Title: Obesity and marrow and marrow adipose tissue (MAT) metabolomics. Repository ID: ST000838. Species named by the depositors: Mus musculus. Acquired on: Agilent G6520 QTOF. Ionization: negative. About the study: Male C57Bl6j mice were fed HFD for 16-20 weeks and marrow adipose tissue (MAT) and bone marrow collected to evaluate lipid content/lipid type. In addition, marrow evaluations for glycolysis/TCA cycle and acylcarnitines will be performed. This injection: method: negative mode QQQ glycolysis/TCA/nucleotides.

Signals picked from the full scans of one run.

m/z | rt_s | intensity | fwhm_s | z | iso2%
1131.559 | 502 | 1.3e3 | 24 | - | -
801.708 | 502 | 1.1e3 | 9 | - | -
828.674 | 503 | 2.2e3 | 78 | - | -
966.638 | 503 | 2.1e3 | 45 | 1 | 74
322.890 | 503 | 1.8e3 | 37 | - | -
916.672 | 503 | 1.8e3 | 28 | - | -
1108.567 | 503 | 1.7e3 | 75 | - | -
1101.572 | 503 | 1.5e3 | 19 | - | -
1066.597 | 503 | 1.5e3 | 37 | - | -
786.828 | 503 | 1.5e3 | 9 | - | -
662.766 | 504 | 2.8e3 | 8 | - | -
858.720 | 504 | 2.6e3 | 92 | - | -
468.863 | 504 | 2.5e3 | 36 | - | -
1164.539 | 504 | 2.2e3 | 75 | - | -
722.719 | 504 | 2.0e3 | 29 | - | -
812.688 | 504 | 2.0e3 | 27 | - | -
1096.584 | 504 | 2.0e3 | 74 | 1 | -
950.615 | 504 | 1.9e3 | 64 | - | -
1136.580 | 504 | 1.8e3 | 15 | - | -
840.708 | 504 | 1.8e3 | 10 | - | -
811.693 | 504 | 1.6e3 | 7 | - | -
1016.611 | 504 | 1.5e3 | 13 | - | -
1034.590 | 504 | 1.4e3 | 36 | - | -
1182.553 | 504 | 1.3e3 | 28 | - | -
624.827 | 504 | 1.2e3 | 9 | - | -
1078.567 | 505 | 1.8e3 | 25 | - | -
861.664 | 505 | 1.7e3 | 52 | - | -
1105.570 | 505 | 1.7e3 | 9 | - | -
814.669 | 505 | 1.4e3 | 12 | - | -
1176.577 | 505 | 1.4e3 | 15 | - | -
740.705 | 505 | 1.4e3 | 12 | - | -
596.801 | 505 | 1.1e3 | 11 | - | -
788.676 | 506 | 2.9e3 | 125 | - | -
616.743 | 506 | 2.0e3 | 36 | - | -
1040.605 | 506 | 1.7e3 | 8 | - | -
1160.544 | 506 | 1.7e3 | 23 | - | -
866.657 | 506 | 1.6e3 | 34 | 1 | -
394.856 | 506 | 1.5e3 | 11 | - | -
850.690 | 506 | 1.5e3 | 61 | - | -
1064.596 | 506 | 1.4e3 | 33 | - | -
863.675 | 506 | 1.4e3 | 23 | - | -
1059.575 | 506 | 1.3e3 | 23 | - | -
620.816 | 506 | 1.3e3 | 11 | - | -
738.709 | 506 | 1.2e3 | 10 | - | -
296.928 | 506 | 1.2e3 | 8 | - | -
1189.539 | 506 | 1.2e3 | 19 | - | -
942.650 | 507 | 2.5e3 | 11 | - | -
550.852 | 507 | 1.9e3 | 21 | - | -
1112.556 | 507 | 1.7e3 | 34 | - | -
1126.567 | 507 | 1.5e3 | 41 | - | -
1172.536 | 507 | 1.3e3 | 9 | - | -
1092.580 | 507 | 1.2e3 | 13 | - | -
1026.601 | 507 | 1.2e3 | 15 | - | -
404.972 | 507 | 1.2e3 | 9 | - | -
412.902 | 508 | 2.2e3 | 116 | - | -
680.866 | 508 | 2.0e3 | 34 | - | -
1162.542 | 508 | 1.8e3 | 94 | 1 | -
1166.538 | 508 | 1.7e3 | 66 | - | -
954.616 | 508 | 1.7e3 | 25 | - | -
1138.557 | 508 | 1.6e3 | 15 | - | -
900.642 | 508 | 1.5e3 | 22 | - | -
656.912 | 508 | 1.5e3 | 9 | - | -
534.820 | 508 | 1.4e3 | 28 | - | -
899.626 | 508 | 1.3e3 | 29 | - | -
921.634 | 508 | 1.3e3 | 15 | - | -
1071.599 | 508 | 1.3e3 | 17 | - | -
1150.559 | 508 | 1.2e3 | 11 | - | -
975.616 | 508 | 1.2e3 | 29 | - | -
885.671 | 508 | 1.2e3 | 5 | - | -
1140.538 | 508 | 1.1e3 | 6 | - | -
990.626 | 509 | 2.1e3 | 50 | - | -
1050.587 | 509 | 1.9e3 | 27 | - | -
1078.578 | 509 | 1.8e3 | 34 | - | -
1188.541 | 509 | 1.8e3 | 52 | - | -
759.696 | 509 | 1.7e3 | 37 | - | -
1130.568 | 509 | 1.6e3 | 59 | - | -
1132.559 | 509 | 1.5e3 | 36 | - | -
902.644 | 509 | 1.4e3 | 8 | - | -
1098.567 | 509 | 1.4e3 | 39 | - | -
1005.591 | 509 | 1.3e3 | 18 | - | -
1165.536 | 509 | 1.3e3 | 15 | - | -
534.895 | 509 | 1.3e3 | 12 | - | -
700.745 | 509 | 1.3e3 | 5 | - | -
978.627 | 509 | 1.2e3 | 23 | - | -
526.904 | 509 | 1.1e3 | 4 | - | -
1095.588 | 509 | 1.1e3 | 18 | - | -
980.640 | 510 | 2.9e3 | 108 | - | -
1104.578 | 510 | 2.5e3 | 115 | - | -
876.671 | 510 | 2.3e3 | 117 | - | -
247.987 | 510 | 2.0e3 | 42 | - | -
830.681 | 510 | 2.0e3 | 13 | - | -
869.646 | 510 | 1.8e3 | 42 | - | -
1186.546 | 510 | 1.6e3 | 57 | - | -
1044.605 | 510 | 1.6e3 | 37 | - | -
862.664 | 510 | 1.6e3 | 42 | - | -
971.624 | 510 | 1.6e3 | 36 | - | -
682.731 | 510 | 1.5e3 | 6 | - | -
1124.577 | 510 | 1.5e3 | 48 | - | -
895.644 | 510 | 1.5e3 | 38 | - | -
754.742 | 510 | 1.4e3 | 18 | - | -
789.679 | 510 | 1.3e3 | 10 | - | -
528.741 | 510 | 1.2e3 | 8 | - | -
701.722 | 510 | 1.2e3 | 21 | - | -
680.715 | 511 | 2.2e3 | 20 | - | -
787.681 | 511 | 1.8e3 | 97 | - | -
704.833 | 511 | 1.8e3 | 11 | - | -
868.683 | 511 | 1.6e3 | 13 | - | -
1023.607 | 511 | 1.4e3 | 25 | - | -
732.714 | 511 | 1.4e3 | 7 | - | -
1116.552 | 511 | 1.2e3 | 32 | - | -
648.798 | 511 | 1.1e3 | 4 | - | -
1106.572 | 512 | 2.9e3 | 110 | - | -
942.642 | 512 | 2.7e3 | 51 | - | -
1040.595 | 512 | 2.4e3 | 58 | - | -
865.663 | 512 | 1.9e3 | 46 | - | -
1110.565 | 512 | 1.7e3 | 46 | - | -
1053.587 | 512 | 1.6e3 | 31 | - | -
1018.617 | 512 | 1.6e3 | 37 | - | -
1020.608 | 512 | 1.5e3 | 28 | - | -
989.636 | 512 | 1.4e3 | 18 | - | -
156.964 | 512 | 1.4e3 | 99 | - | -
1032.599 | 512 | 1.3e3 | 27 | - | -
1055.586 | 512 | 1.3e3 | 7 | - | -
1174.525 | 512 | 1.1e3 | 11 | - | -
892.653 | 513 | 2.5e3 | 128 | - | -
606.789 | 513 | 2.0e3 | 40 | - | -
1072.600 | 513 | 1.8e3 | 45 | - | -
936.643 | 513 | 1.8e3 | 36 | 1 | -
562.807 | 513 | 1.8e3 | 109 | - | -
1014.629 | 513 | 1.6e3 | 14 | - | -
878.671 | 513 | 1.5e3 | 23 | - | -
984.630 | 513 | 1.5e3 | 29 | - | -
1029.599 | 513 | 1.4e3 | 56 | - | -
1144.569 | 513 | 1.4e3 | 38 | - | -
1074.586 | 513 | 1.3e3 | 23 | - | -
1122.571 | 513 | 1.3e3 | 29 | - | -
1051.595 | 513 | 1.3e3 | 30 | - | -
238.966 | 513 | 1.2e3 | 43 | - | -
1142.553 | 513 | 1.2e3 | 10 | - | -
435.954 | 513 | 1.1e3 | 13 | - | -
482.874 | 514 | 4.2e3 | 60 | - | -
834.688 | 514 | 4.1e3 | 176 | - | -
836.678 | 514 | 3.7e3 | 163 | - | -
1134.594 | 514 | 2.5e3 | 45 | - | -
770.711 | 514 | 2.3e3 | 156 | - | -
556.852 | 514 | 2.0e3 | 42 | - | -
1082.575 | 514 | 1.8e3 | 60 | - | -
574.819 | 514 | 1.8e3 | 29 | - | -
1076.591 | 514 | 1.8e3 | 53 | - | -
898.663 | 514 | 1.6e3 | 5 | - | -
806.695 | 514 | 1.6e3 | 33 | - | -
1023.616 | 514 | 1.5e3 | 13 | - | -
542.835 | 514 | 1.4e3 | 10 | - | -
1187.538 | 514 | 1.4e3 | 30 | - | -
779.699 | 514 | 1.4e3 | 50 | - | -
518.864 | 514 | 1.4e3 | 8 | - | -
700.734 | 514 | 1.4e3 | 23 | - | -
792.739 | 514 | 1.4e3 | 20 | - | -
774.730 | 514 | 1.4e3 | 21 | - | -
855.682 | 514 | 1.3e3 | 43 | - | -
781.703 | 514 | 1.3e3 | 26 | - | -
662.752 | 515 | 3.7e3 | 131 | - | -
884.670 | 515 | 2.7e3 | 120 | - | -
1086.598 | 515 | 2.3e3 | 33 | - | -
1047.609 | 515 | 2.0e3 | 45 | - | -
994.619 | 515 | 2.0e3 | 48 | - | -
807.681 | 515 | 1.9e3 | 44 | - | -
1155.556 | 515 | 1.9e3 | 22 | - | -
1194.553 | 515 | 1.8e3 | 44 | - | -
914.645 | 515 | 1.7e3 | 49 | - | -
913.646 | 515 | 1.7e3 | 63 | - | -
912.656 | 515 | 1.6e3 | 52 | - | -
749.714 | 515 | 1.5e3 | 57 | - | -
883.673 | 515 | 1.5e3 | 24 | - | -
887.672 | 515 | 1.5e3 | 8 | - | -
686.785 | 515 | 1.5e3 | 5 | - | -
1062.596 | 515 | 1.5e3 | 39 | - | -
694.794 | 515 | 1.5e3 | 18 | - | -
748.719 | 515 | 1.4e3 | 33 | - | -
944.632 | 515 | 1.4e3 | 31 | 1 | -
920.627 | 515 | 1.4e3 | 15 | - | -
896.647 | 515 | 1.3e3 | 7 | - | -
157.012 | 515 | 1.1e3 | 14 | - | -
1103.576 | 515 | 1.1e3 | 8 | - | -
652.795 | 516 | 3.2e3 | 115 | - | -
1192.560 | 516 | 2.1e3 | 45 | - | -
988.654 | 516 | 1.8e3 | 42 | - | -
1158.542 | 516 | 1.8e3 | 50 | - | -
992.608 | 516 | 1.7e3 | 34 | - | -
889.650 | 516 | 1.6e3 | 46 | - | -
1019.610 | 516 | 1.5e3 | 44 | - | -
1090.587 | 516 | 1.4e3 | 18 | - | -
456.840 | 516 | 1.4e3 | 101 | - | -
1172.548 | 516 | 1.2e3 | 9 | - | -
1152.577 | 517 | 4.3e3 | 51 | - | -
540.831 | 517 | 4.2e3 | 153 | - | -
1028.634 | 517 | 3.5e3 | 54 | - | -
556.787 | 517 | 3.2e3 | 97 | - | -
874.678 | 517 | 2.9e3 | 141 | - | -
818.703 | 517 | 2.5e3 | 73 | - | -
1050.597 | 517 | 2.2e3 | 50 | - | -
782.698 | 517 | 2.0e3 | 59 | - | -
832.684 | 517 | 1.8e3 | 46 | - | -
941.643 | 517 | 1.7e3 | 31 | - | -
888.659 | 517 | 1.7e3 | 43 | - | -
825.715 | 517 | 1.6e3 | 19 | - | -
1057.578 | 517 | 1.4e3 | 17 | - | -
1196.543 | 517 | 1.3e3 | 16 | - | -
1067.607 | 517 | 1.2e3 | 9 | - | -
1073.589 | 517 | 1.1e3 | 18 | - | -
723.742 | 517 | 1.1e3 | 9 | - | -
1075.600 | 517 | 1.0e3 | 5 | - | -
985.640 | 517 | 1.0e3 | 9 | - | -
758.745 | 518 | 4.0e3 | 55 | - | -
1000.605 | 518 | 3.7e3 | 121 | 1 | -
1154.566 | 518 | 3.7e3 | 53 | - | -
670.763 | 518 | 3.4e3 | 156 | - | -
882.692 | 518 | 3.3e3 | 113 | - | -
778.710 | 518 | 3.1e3 | 140 | - | -
522.867 | 518 | 2.4e3 | 101 | - | -
811.682 | 518 | 2.2e3 | 59 | - | -
826.687 | 518 | 2.2e3 | 80 | - | -
566.790 | 518 | 2.2e3 | 48 | - | -
810.706 | 518 | 2.0e3 | 51 | - | -
777.711 | 518 | 1.8e3 | 44 | - | -
1004.609 | 518 | 1.6e3 | 13 | - | -
863.665 | 518 | 1.6e3 | 19 | - | -
1070.627 | 518 | 1.6e3 | 37 | - | -
868.665 | 518 | 1.5e3 | 42 | - | -
753.722 | 518 | 1.5e3 | 23 | - | -
734.785 | 518 | 1.4e3 | 29 | - | -
907.662 | 518 | 1.3e3 | 9 | - | -
1125.574 | 518 | 1.3e3 | 16 | - | -
910.666 | 518 | 1.3e3 | 10 | - | -
1163.551 | 518 | 1.2e3 | 8 | - | -
1025.601 | 518 | 1.1e3 | 10 | - | -
1005.598 | 518 | 1.1e3 | 8 | - | -
1097.581 | 518 | 1.1e3 | 5 | - | -
1013.629 | 518 | 1.0e3 | 5 | - | -
646.795 | 519 | 3.3e3 | 144 | - | -
768.718 | 519 | 3.2e3 | 37 | - | -
998.613 | 519 | 3.1e3 | 152 | 1 | -
1030.616 | 519 | 2.1e3 | 46 | - | -
841.659 | 519 | 1.9e3 | 70 | - | -
835.680 | 519 | 1.7e3 | 46 | - | -
976.614 | 519 | 1.5e3 | 44 | - | -
1105.574 | 519 | 1.5e3 | 11 | - | -
962.632 | 519 | 1.4e3 | 25 | - | -
949.617 | 519 | 1.2e3 | 8 | - | -
662.908 | 519 | 1.2e3 | 13 | - | -
1084.584 | 519 | 1.2e3 | 11 | - | -
776.727 | 520 | 3.8e3 | 161 | - | -
864.705 | 520 | 3.2e3 | 47 | - | -
922.672 | 520 | 2.7e3 | 121 | - | -
191.057 | 520 | 2.6e3 | 20 | - | -
982.634 | 520 | 2.5e3 | 109 | - | -
932.647 | 520 | 2.2e3 | 61 | - | -
831.682 | 520 | 1.8e3 | 47 | - | -
924.653 | 520 | 1.7e3 | 50 | - | -
1042.613 | 520 | 1.6e3 | 8 | - | -
1153.572 | 520 | 1.6e3 | 42 | - | -
896.638 | 520 | 1.4e3 | 9 | - | -
1183.544 | 520 | 1.4e3 | 20 | - | -
760.709 | 520 | 1.3e3 | 9 | - | -
119.036 | 520 | 1.3e3 | 6 | - | -
965.643 | 520 | 1.2e3 | 19 | - | -
796.708 | 520 | 1.2e3 | 6 | - | -
926.636 | 520 | 1.2e3 | 19 | - | -
953.605 | 520 | 1.1e3 | 30 | - | -
815.664 | 520 | 1.1e3 | 5 | - | -
1179.554 | 520 | 1.1e3 | 22 | - | -
720.721 | 521 | 2.9e3 | 144 | - | -
460.828 | 521 | 2.3e3 | 50 | - | -
970.654 | 521 | 2.2e3 | 10 | - | -
840.702 | 521 | 2.0e3 | 10 | - | -
934.637 | 521 | 1.9e3 | 99 | - | -
1088.589 | 521 | 1.9e3 | 48 | - | -
946.651 | 521 | 1.7e3 | 23 | - | -
1036.634 | 521 | 1.6e3 | 18 | - | -
806.691 | 521 | 1.6e3 | 28 | - | -
542.825 | 521 | 1.4e3 | 18 | - | -
847.638 | 521 | 1.2e3 | 10 | - | -
1080.595 | 521 | 1.2e3 | 12 | - | -
961.639 | 521 | 1.2e3 | 25 | - | -
729.719 | 522 | 2.0e3 | 13 | - | -
1136.579 | 522 | 1.8e3 | 24 | - | -
772.717 | 522 | 1.5e3 | 40 | 1 | -
917.653 | 522 | 1.4e3 | 15 | - | -
801.705 | 522 | 1.4e3 | 34 | - | -
822.676 | 522 | 1.3e3 | 33 | - | -
346.021 | 522 | 1.3e3 | 32 | - | -
839.667 | 522 | 1.3e3 | 27 | - | -
1168.571 | 522 | 1.2e3 | 12 | - | -
1094.586 | 522 | 1.1e3 | 11 | - | -
752.753 | 523 | 2.2e3 | 53 | - | -
1100.578 | 523 | 1.8e3 | 39 | - | -
640.798 | 523 | 1.2e3 | 7 | - | -
510.852 | 523 | 1.2e3 | 21 | - | -
1150.568 | 523 | 1.1e3 | 8 | - | -
830.675 | 524 | 1.8e3 | 39 | - | -
964.662 | 524 | 1.5e3 | 28 | - | -
686.823 | 524 | 1.3e3 | 13 | - | -
701.716 | 524 | 1.2e3 | 78 | - | -
754.725 | 524 | 1.2e3 | 69 | - | -
856.682 | 524 | 1.1e3 | 11 | - | -
993.628 | 524 | 1.1e3 | 12 | - | -
1142.565 | 524 | 1.0e3 | 15 | - | -
215.036 | 525 | 1.2e3 | 12 | - | -
1084.574 | 525 | 1.2e3 | 21 | - | -
1140.550 | 525 | 1.0e3 | 10 | - | -
296.927 | 525 | 1.0e3 | 38 | - | -
474.861 | 526 | 3.1e3 | 184 | - | -
680.727 | 526 | 2.1e3 | 9 | - | -
890.652 | 526 | 1.5e3 | 69 | - | -
780.697 | 526 | 1.5e3 | 10 | - | -
724.729 | 526 | 1.4e3 | 20 | - | -
760.692 | 526 | 1.4e3 | 14 | - | -
848.653 | 526 | 1.3e3 | 7 | - | -
686.784 | 526 | 1.2e3 | 13 | - | -
1101.571 | 526 | 1.2e3 | 14 | - | -
161.047 | 526 | 1.2e3 | 41 | - | -
757.704 | 526 | 1.2e3 | 9 | - | -
1159.546 | 526 | 1.2e3 | 14 | - | -
1043.613 | 526 | 1.1e3 | 11 | - | -
1131.563 | 526 | 1.1e3 | 13 | - | -
538.840 | 526 | 1.0e3 | 4 | - | -
918.640 | 526 | 1.8e3 | 9 | - | -
970.642 | 526 | 1.8e3 | 33 | - | -
844.654 | 526 | 1.7e3 | 17 | - | -
923.630 | 526 | 1.5e3 | 46 | - | -
817.670 | 526 | 1.4e3 | 24 | - | -
835.683 | 526 | 1.4e3 | 79 | - | -
928.616 | 526 | 1.3e3 | 15 | - | -
852.684 | 526 | 1.1e3 | 8 | - | -
706.733 | 526 | 1.1e3 | 28 | - | -
616.816 | 526 | 1.0e3 | 6 | - | -
532.902 | 527 | 2.1e3 | 34 | - | -
1120.575 | 527 | 1.4e3 | 18 | - | -
143.029 | 527 | 1.4e3 | 15 | - | -
1182.550 | 527 | 1.2e3 | 9 | - | -
1155.570 | 527 | 1.1e3 | 11 | - | -
729.710 | 528 | 2.0e3 | 16 | - | -
802.700 | 528 | 1.6e3 | 8 | - | -
732.703 | 528 | 1.2e3 | 13 | - | -
476.859 | 528 | 1.2e3 | 7 | - | -
762.701 | 528 | 1.1e3 | 7 | - | -
1044.594 | 528 | 1.1e3 | 7 | - | -
764.695 | 528 | 1.1e3 | 26 | - | -
730.715 | 529 | 3.5e3 | 186 | - | -
550.782 | 529 | 1.2e3 | 27 | - | -
638.786 | 529 | 1.2e3 | 7 | - | -
694.794 | 529 | 1.2e3 | 7 | - | -
1064.605 | 529 | 1.2e3 | 19 | - | -
783.696 | 529 | 1.1e3 | 8 | - | -
991.626 | 529 | 1.0e3 | 9 | - | -
1172.517 | 529 | 1.0e3 | 10 | - | -
940.653 | 530 | 2.6e3 | 61 | - | -
1052.586 | 530 | 1.5e3 | 6 | - | -
518.862 | 530 | 1.5e3 | 37 | - | -
954.609 | 530 | 1.4e3 | 26 | - | -
620.765 | 530 | 1.4e3 | 22 | - | -
1025.596 | 530 | 1.3e3 | 12 | - | -
871.649 | 530 | 1.3e3 | 10 | - | -
1102.569 | 530 | 1.1e3 | 31 | - | -
634.714 | 530 | 1.1e3 | 9 | - | -
989.632 | 530 | 1.0e3 | 12 | - | -
704.752 | 531 | 1.3e3 | 28 | - | -
668.771 | 531 | 1.3e3 | 89 | - | -
484.895 | 531 | 1.3e3 | 31 | - | -
813.678 | 531 | 1.2e3 | 11 | - | -
1105.581 | 531 | 1.2e3 | 20 | - | -
322.889 | 532 | 1.7e3 | 14 | - | -
514.799 | 532 | 1.5e3 | 85 | - | -
896.644 | 532 | 1.3e3 | 14 | - | -
1096.569 | 532 | 1.2e3 | 17 | - | -
898.665 | 532 | 1.2e3 | 6 | - | -
1059.569 | 532 | 1.1e3 | 10 | - | -
789.678 | 532 | 1.1e3 | 8 | - | -
1172.540 | 532 | 1.1e3 | 18 | - | -
716.692 | 532 | 1.0e3 | 10 | - | -
1164.527 | 533 | 1.6e3 | 7 | - | -
802.714 | 533 | 1.5e3 | 8 | - | -
149.047 | 533 | 1.5e3 | 30 | - | -
500.825 | 533 | 1.4e3 | 12 | - | -
976.608 | 533 | 1.4e3 | 10 | - | -
780.683 | 533 | 1.3e3 | 32 | - | -
941.635 | 533 | 1.3e3 | 28 | - | -
1146.550 | 533 | 1.3e3 | 24 | - | -
526.744 | 533 | 1.2e3 | 19 | - | -
878.666 | 533 | 1.1e3 | 11 | - | -
975.612 | 533 | 1.1e3 | 32 | - | -
854.670 | 533 | 1.1e3 | 11 | - | -
945.630 | 533 | 1.0e3 | 8 | - | -
346.930 | 534 | 2.1e3 | 43 | - | -
622.908 | 534 | 1.5e3 | 5 | - | -
1086.592 | 534 | 1.5e3 | 20 | - | -
1018.607 | 534 | 1.3e3 | 11 | - | -
726.721 | 534 | 1.3e3 | 33 | - | -
992.607 | 534 | 1.2e3 | 40 | - | -
1168.555 | 534 | 1.2e3 | 15 | - | -
